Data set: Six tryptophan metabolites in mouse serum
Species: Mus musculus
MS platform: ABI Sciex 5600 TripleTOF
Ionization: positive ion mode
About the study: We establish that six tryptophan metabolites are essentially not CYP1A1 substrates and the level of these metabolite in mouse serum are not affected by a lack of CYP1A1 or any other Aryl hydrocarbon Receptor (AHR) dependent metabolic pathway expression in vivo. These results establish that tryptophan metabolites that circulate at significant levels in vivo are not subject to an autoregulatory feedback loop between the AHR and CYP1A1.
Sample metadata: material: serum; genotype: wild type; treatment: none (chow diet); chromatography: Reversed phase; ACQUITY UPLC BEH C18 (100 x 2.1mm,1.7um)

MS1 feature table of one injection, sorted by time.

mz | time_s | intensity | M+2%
816.5676 | 762 | 3.4e2 | -
221.1516 | 762 | 2.2e2 | -
128.9541 | 762 | 2.2e2 | -
792.5727 | 764 | 5.6e2 | -
764.5149 | 764 | 4.4e2 | -
363.1809 | 764 | 4.3e2 | -
337.1976 | 764 | 3.4e2 | -
495.3076 | 764 | 2.8e2 | -
566.3190 | 767 | 8.2e2 | -
335.2196 | 767 | 5.3e2 | -
430.2470 | 767 | 3.8e2 | -
451.2270 | 769 | 5.4e2 | -
171.1011 | 769 | 4.5e2 | -
84.9942 | 769 | 2.3e2 | -
60.0442 | 772 | 2.8e2 | -
323.1453 | 774 | 9.6e2 | -
257.1742 | 774 | 9.1e2 | -
243.1588 | 774 | 4.5e2 | -
549.3569 | 777 | 5.6e2 | -
411.7665 | 777 | 4.7e2 | -
754.5302 | 777 | 3.6e2 | -
335.1269 | 777 | 2.9e2 | -
265.1782 | 780 | 8.3e2 | -
794.5687 | 780 | 5.7e2 | -
597.2484 | 780 | 5.2e2 | -
443.2622 | 782 | 1.3e3 | -
295.1888 | 782 | 1.3e3 | -
856.5744 | 782 | 8.2e2 | -
442.2100 | 782 | 2.2e2 | -
615.3496 | 785 | 9.0e2 | -
420.7472 | 785 | 3.5e2 | -
792.5477 | 787 | 1.1e3 | -
817.5523 | 787 | 1.0e3 | -
769.5573 | 787 | 8.6e2 | -
548.2708 | 787 | 6.8e2 | -
588.3618 | 787 | 6.3e2 | -
819.5828 | 787 | 5.4e2 | -
822.5270 | 787 | 3.8e2 | -
896.5351 | 787 | 3.7e2 | -
167.0691 | 790 | 9.8e2 | -
778.5384 | 790 | 8.1e2 | -
822.5627 | 790 | 7.6e2 | -
489.3094 | 790 | 3.1e2 | -
796.5158 | 793 | 1.2e3 | -
802.5385 | 793 | 8.5e2 | -
371.3580 | 793 | 8.1e2 | -
765.5211 | 793 | 7.8e2 | -
835.5261 | 793 | 7.2e2 | -
812.6007 | 793 | 6.8e2 | -
779.5395 | 793 | 6.7e2 | -
825.5449 | 793 | 6.1e2 | -
835.6587 | 795 | 1.2e3 | -
479.3271 | 795 | 8.7e2 | -
701.5519 | 795 | 8.5e2 | -
540.2948 | 795 | 8.4e2 | -
385.1670 | 795 | 7.3e2 | -
818.0583 | 795 | 6.5e2 | -
83.9964 | 795 | 6.5e2 | -
824.5658 | 795 | 4.5e2 | -
844.5224 | 798 | 9.2e2 | -
607.4005 | 798 | 8.4e2 | -
783.4998 | 798 | 7.3e2 | -
487.3115 | 798 | 5.7e2 | -
419.7484 | 798 | 5.1e2 | -
98.9606 | 798 | 3.7e2 | -
337.1671 | 800 | 8.7e2 | -
420.7547 | 800 | 7.1e2 | -
413.1955 | 800 | 7.0e2 | -
860.4879 | 800 | 5.3e2 | -
770.5652 | 803 | 1.2e3 | -
740.4346 | 803 | 1.0e3 | -
848.5481 | 803 | 9.1e2 | -
498.3417 | 803 | 7.0e2 | -
752.5223 | 806 | 1.2e3 | -
798.5450 | 806 | 1.0e3 | -
774.5551 | 806 | 8.2e2 | -
523.3514 | 806 | 7.8e2 | -
430.3746 | 806 | 6.3e2 | -
815.6306 | 808 | 1.1e3 | -
841.5389 | 808 | 9.0e2 | -
796.5810 | 808 | 8.4e2 | -
383.3111 | 808 | 7.6e2 | -
716.5621 | 808 | 5.7e2 | -
398.7604 | 811 | 1.3e3 | -
797.5176 | 811 | 1.3e3 | -
593.3703 | 811 | 9.3e2 | -
339.1587 | 811 | 8.1e2 | -
704.5175 | 811 | 6.7e2 | -
740.5250 | 813 | 1.1e3 | -
787.0254 | 813 | 1.1e3 | -
408.7455 | 816 | 1.2e3 | -
814.5483 | 816 | 1.2e3 | -
811.5240 | 816 | 1.2e3 | -
422.7599 | 816 | 1.1e3 | -
524.8465 | 816 | 9.9e2 | -
865.5243 | 816 | 9.2e2 | -
571.3550 | 816 | 4.9e2 | -
810.5278 | 819 | 1.2e3 | -
407.3435 | 819 | 1.1e3 | -
399.2621 | 819 | 9.3e2 | -
824.0340 | 819 | 8.3e2 | -
435.3041 | 819 | 7.7e2 | -
846.5495 | 819 | 6.9e2 | -
122.0957 | 819 | 6.0e2 | -
804.0051 | 821 | 1.3e3 | -
754.5236 | 821 | 1.3e3 | -
822.5357 | 821 | 1.2e3 | -
479.3302 | 821 | 1.2e3 | -
836.6060 | 821 | 1.1e3 | -
666.4199 | 821 | 1.1e3 | -
620.4075 | 821 | 1.1e3 | -
399.3359 | 821 | 1.0e3 | -
734.5583 | 821 | 8.3e2 | -
816.6948 | 821 | 7.4e2 | -
666.9091 | 821 | 6.5e2 | -
815.8051 | 824 | 1.2e3 | -
538.3489 | 824 | 1.1e3 | -
685.4319 | 824 | 8.4e2 | -
409.2451 | 824 | 6.5e2 | -
731.5958 | 829 | 7.2e2 | -
704.9168 | 831 | 1.3e3 | -
682.4224 | 831 | 7.6e2 | -
385.3394 | 842 | 1.2e3 | -
429.3685 | 844 | 1.0e3 | -
83.9957 | 847 | 5.3e2 | -
669.4326 | 850 | 1.3e3 | -
552.3617 | 850 | 1.2e3 | -
778.5333 | 852 | 1.3e3 | -
802.5340 | 852 | 7.6e2 | -
124.9636 | 868 | 9.4e2 | -
790.6777 | 870 | 1.1e3 | -
652.4548 | 873 | 1.1e3 | -
545.8742 | 875 | 8.8e2 | -
862.6675 | 878 | 1.3e3 | -
844.5183 | 878 | 1.0e3 | -
716.5117 | 881 | 1.2e3 | -
650.4387 | 881 | 9.3e2 | -
431.7478 | 883 | 1.1e3 | -
408.7436 | 886 | 1.2e3 | -
640.9316 | 886 | 1.1e3 | -
618.9165 | 886 | 9.2e2 | -
419.7471 | 886 | 9.1e2 | -
487.2955 | 888 | 9.4e2 | -
890.7688 | 888 | 8.2e2 | -
813.5313 | 888 | 6.3e2 | -
705.4626 | 888 | 5.5e2 | -
748.5684 | 891 | 1.1e3 | -
732.4678 | 891 | 9.0e2 | -
812.0259 | 894 | 1.2e3 | -
878.5389 | 894 | 1.2e3 | -
124.0858 | 894 | 5.2e2 | -
664.4172 | 896 | 1.1e3 | -
825.5701 | 896 | 6.8e2 | -
789.5438 | 899 | 1.3e3 | -
319.1592 | 899 | 1.2e3 | -
423.2493 | 899 | 1.1e3 | -
802.0344 | 901 | 1.2e3 | -
577.3677 | 901 | 1.2e3 | -
824.5999 | 901 | 1.1e3 | -
686.4426 | 901 | 8.4e2 | -
842.3917 | 904 | 1.3e3 | -
848.6472 | 904 | 1.1e3 | -
743.5799 | 907 | 1.3e3 | -
811.0280 | 907 | 7.0e2 | -
309.1298 | 907 | 6.6e2 | -
652.4122 | 909 | 1.3e3 | -
720.5693 | 909 | 1.3e3 | -
793.5440 | 909 | 1.2e3 | -
786.4947 | 909 | 1.1e3 | -
703.5690 | 909 | 9.9e2 | -
775.6241 | 909 | 9.7e2 | -
788.0167 | 909 | 8.4e2 | -
157.1220 | 909 | 7.2e2 | -
765.5652 | 912 | 1.3e3 | -
648.4337 | 912 | 1.2e3 | -
171.1367 | 912 | 1.2e3 | -
324.2897 | 912 | 1.2e3 | -
838.5427 | 912 | 1.2e3 | -
387.5720 | 912 | 9.4e2 | -
906.5581 | 912 | 9.0e2 | -
195.1720 | 912 | 8.8e2 | -
519.3238 | 912 | 8.2e2 | -
325.2887 | 912 | 8.1e2 | -
817.5640 | 914 | 1.3e3 | -
799.0274 | 914 | 1.3e3 | -
868.5168 | 914 | 1.2e3 | -
842.5773 | 914 | 1.2e3 | -
407.3397 | 914 | 9.6e2 | -
184.0720 | 914 | 8.1e2 | -
625.5073 | 914 | 6.2e2 | -
810.6497 | 917 | 1.0e3 | -
870.5470 | 917 | 9.5e2 | -
892.5894 | 917 | 8.0e2 | -
153.1261 | 917 | 8.0e2 | -
869.5370 | 920 | 1.0e3 | -
814.5851 | 922 | 5.6e2 | -
98.9604 | 922 | 5.4e2 | -
751.5348 | 925 | 8.6e2 | -
752.5129 | 925 | 5.8e2 | -
810.5174 | 927 | 6.1e2 | -
60.0440 | 927 | 2.8e2 | -
391.2798 | 930 | 7.2e2 | -
634.4020 | 930 | 5.4e2 | -
782.6772 | 930 | 5.3e2 | -
794.0566 | 932 | 1.3e3 | -
800.0244 | 932 | 1.2e3 | -
844.5213 | 932 | 1.2e3 | -
868.5276 | 932 | 1.1e3 | -
816.8215 | 932 | 9.1e2 | -
842.3868 | 932 | 5.4e2 | -
813.6102 | 932 | 5.3e2 | -
827.5899 | 935 | 1.2e3 | -
407.8447 | 935 | 1.2e3 | -
606.3920 | 935 | 7.3e2 | -
810.6490 | 935 | 6.5e2 | -
124.0856 | 935 | 4.3e2 | -
856.5599 | 938 | 8.2e2 | -
337.1658 | 940 | 1.3e3 | -
570.2787 | 940 | 9.7e2 | -
906.5715 | 940 | 8.2e2 | -
820.5203 | 940 | 6.5e2 | -
432.7526 | 940 | 5.5e2 | -
813.5359 | 943 | 1.3e3 | -
411.7628 | 943 | 6.7e2 | -
745.5423 | 943 | 6.2e2 | -
786.5167 | 945 | 1.3e3 | -
848.5637 | 945 | 1.1e3 | -
421.2521 | 945 | 1.0e3 | -
806.0499 | 945 | 9.2e2 | -
810.5293 | 945 | 8.4e2 | -
309.1301 | 945 | 7.4e2 | -
399.3430 | 948 | 8.3e2 | -
411.2640 | 948 | 7.8e2 | -
795.5963 | 948 | 7.7e2 | -
126.9596 | 948 | 3.3e2 | -
669.4288 | 951 | 1.2e3 | -
836.6128 | 951 | 5.8e2 | -
341.3045 | 958 | 1.1e3 | -
421.7532 | 958 | 1.0e3 | -
549.3668 | 958 | 1.0e3 | -
766.5166 | 958 | 1.0e3 | -
789.6650 | 961 | 1.3e3 | -
835.5949 | 961 | 1.2e3 | -
694.4289 | 961 | 1.1e3 | -
822.5419 | 964 | 1.3e3 | -
504.3405 | 964 | 1.0e3 | -
782.0729 | 964 | 1.0e3 | -
824.0363 | 964 | 1.0e3 | -
749.5243 | 966 | 1.2e3 | -
411.7672 | 966 | 1.1e3 | -
754.5249 | 966 | 1.0e3 | -
731.5955 | 969 | 8.4e2 | -
708.5045 | 969 | 7.7e2 | -
872.5377 | 969 | 6.8e2 | -
397.1820 | 969 | 6.4e2 | -
706.5908 | 971 | 1.3e3 | -
359.1516 | 971 | 1.2e3 | -
814.5579 | 971 | 1.1e3 | -
762.5678 | 971 | 8.5e2 | -
876.5978 | 971 | 7.4e2 | -
902.5317 | 971 | 7.0e2 | -
399.2600 | 971 | 6.2e2 | -
859.5986 | 971 | 5.4e2 | -
814.7970 | 971 | 4.6e2 | -
599.4965 | 971 | 4.0e2 | -
745.5937 | 974 | 1.1e3 | -
781.0778 | 974 | 9.1e2 | -
840.5467 | 974 | 8.7e2 | -
801.0335 | 974 | 7.9e2 | -
892.5867 | 974 | 7.3e2 | -
813.0468 | 974 | 6.8e2 | -
775.5584 | 974 | 6.6e2 | -
497.3425 | 974 | 4.3e2 | -
311.2930 | 976 | 1.2e3 | -
420.2465 | 976 | 1.2e3 | -
794.0544 | 976 | 8.8e2 | -
741.5528 | 976 | 8.4e2 | -
732.4724 | 976 | 8.3e2 | -
435.3026 | 976 | 7.2e2 | -
727.5682 | 976 | 6.6e2 | -
353.2956 | 976 | 4.8e2 | -
408.2449 | 979 | 9.5e2 | -
841.3327 | 979 | 9.0e2 | -
904.4700 | 979 | 8.2e2 | -
874.5768 | 979 | 7.6e2 | -
868.5208 | 979 | 7.5e2 | -
847.5388 | 979 | 7.0e2 | -
873.5455 | 979 | 5.7e2 | -
812.6051 | 982 | 1.3e3 | -
822.5911 | 982 | 1.2e3 | -
835.5835 | 982 | 9.0e2 | -
868.6972 | 982 | 7.7e2 | -
825.0421 | 982 | 6.1e2 | -
126.9607 | 982 | 5.5e2 | -
817.5735 | 984 | 1.3e3 | -
812.5930 | 984 | 1.3e3 | -
774.5757 | 984 | 1.0e3 | -
686.4320 | 984 | 9.9e2 | -
724.5188 | 984 | 8.5e2 | -
798.5198 | 984 | 8.5e2 | -
365.1959 | 984 | 8.0e2 | -
783.5002 | 984 | 7.8e2 | -
869.5367 | 984 | 4.1e2 | -
890.5580 | 987 | 7.1e2 | -
803.5946 | 987 | 6.6e2 | -
436.3069 | 987 | 5.8e2 | -
432.7484 | 987 | 5.3e2 | -
546.2763 | 987 | 4.3e2 | -
800.5243 | 987 | 4.0e2 | -
810.5265 | 989 | 1.2e3 | -
806.0583 | 989 | 1.1e3 | -
793.0473 | 989 | 9.1e2 | -
407.8449 | 989 | 8.6e2 | -
775.5396 | 989 | 7.0e2 | -
421.7517 | 989 | 5.6e2 | -
412.2664 | 989 | 5.1e2 | -
826.0296 | 989 | 4.9e2 | -
858.5971 | 992 | 1.0e3 | -
711.5332 | 992 | 9.7e2 | -
418.7416 | 992 | 7.1e2 | -
674.4381 | 992 | 7.0e2 | -
521.3437 | 992 | 6.0e2 | -
793.7015 | 992 | 5.9e2 | -
783.0918 | 992 | 4.3e2 | -
823.5528 | 995 | 1.1e3 | -
430.3741 | 995 | 8.7e2 | -
707.5941 | 995 | 8.4e2 | -
847.5513 | 995 | 8.3e2 | -
868.5300 | 995 | 8.2e2 | -
411.2631 | 995 | 7.8e2 | -
385.3331 | 997 | 1.2e3 | -
361.1655 | 997 | 1.1e3 | -
851.5829 | 997 | 7.8e2 | -
309.1299 | 997 | 7.2e2 | -
884.4934 | 997 | 7.2e2 | -
124.0862 | 997 | 6.3e2 | -
774.6343 | 997 | 6.1e2 | -
776.5772 | 997 | 5.9e2 | -
717.5241 | 1000 | 9.4e2 | -
739.5023 | 1000 | 9.3e2 | -
319.1580 | 1000 | 8.8e2 | -
435.3046 | 1000 | 6.2e2 | -
718.5827 | 1002 | 1.1e3 | -
816.6902 | 1002 | 9.5e2 | -
848.6399 | 1002 | 9.3e2 | -
906.5668 | 1002 | 8.9e2 | -
691.5621 | 1002 | 8.8e2 | -
353.2994 | 1002 | 7.8e2 | -
894.5990 | 1002 | 6.0e2 | -
702.4651 | 1002 | 5.9e2 | -
826.5369 | 1002 | 5.8e2 | -
802.5891 | 1002 | 5.2e2 | -
391.2835 | 1002 | 4.5e2 | -
687.5415 | 1002 | 4.5e2 | -
812.0270 | 1005 | 1.3e3 | -
817.5624 | 1005 | 1.2e3 | -
384.3678 | 1005 | 1.2e3 | -
823.5307 | 1005 | 1.1e3 | -
905.4718 | 1008 | 9.9e2 | -
826.5934 | 1008 | 9.9e2 | -
664.4648 | 1008 | 9.7e2 | -
799.0337 | 1008 | 5.4e2 | -
804.0436 | 1008 | 5.2e2 | -
686.4360 | 1010 | 1.3e3 | -
805.0580 | 1010 | 1.2e3 | -
664.4475 | 1010 | 1.1e3 | -
853.5497 | 1010 | 1.0e3 | -
742.5349 | 1010 | 9.2e2 | -
774.5857 | 1010 | 8.8e2 | -
798.5619 | 1010 | 7.7e2 | -
823.5440 | 1010 | 7.1e2 | -
791.6217 | 1010 | 6.4e2 | -
423.7698 | 1010 | 4.6e2 | -
438.3768 | 1013 | 1.1e3 | -
803.5989 | 1013 | 1.0e3 | -
482.4021 | 1013 | 9.6e2 | -
892.8751 | 1013 | 8.5e2 | -
466.4083 | 1013 | 8.2e2 | -
732.6026 | 1013 | 8.1e2 | -
531.3810 | 1013 | 7.4e2 | -
840.6386 | 1013 | 5.2e2 | -
619.4315 | 1013 | 4.6e2 | -
190.0002 | 1013 | 3.3e2 | -
381.2977 | 1015 | 1.3e3 | -
841.5606 | 1015 | 1.2e3 | -
421.2509 | 1015 | 8.8e2 | -
599.9050 | 1015 | 8.0e2 | -
504.3375 | 1015 | 7.8e2 | -
526.4284 | 1015 | 7.2e2 | -
358.3047 | 1015 | 6.8e2 | -
394.3518 | 1015 | 6.5e2 | -
777.5554 | 1015 | 6.3e2 | -
864.6435 | 1015 | 6.3e2 | -
876.5822 | 1015 | 5.6e2 | -
435.8046 | 1015 | 3.9e2 | -
799.5826 | 1018 | 5.5e2 | -
675.4382 | 1018 | 5.3e2 | -
838.5379 | 1018 | 5.0e2 | -
836.6054 | 1021 | 9.1e2 | -
765.5148 | 1021 | 8.4e2 | -
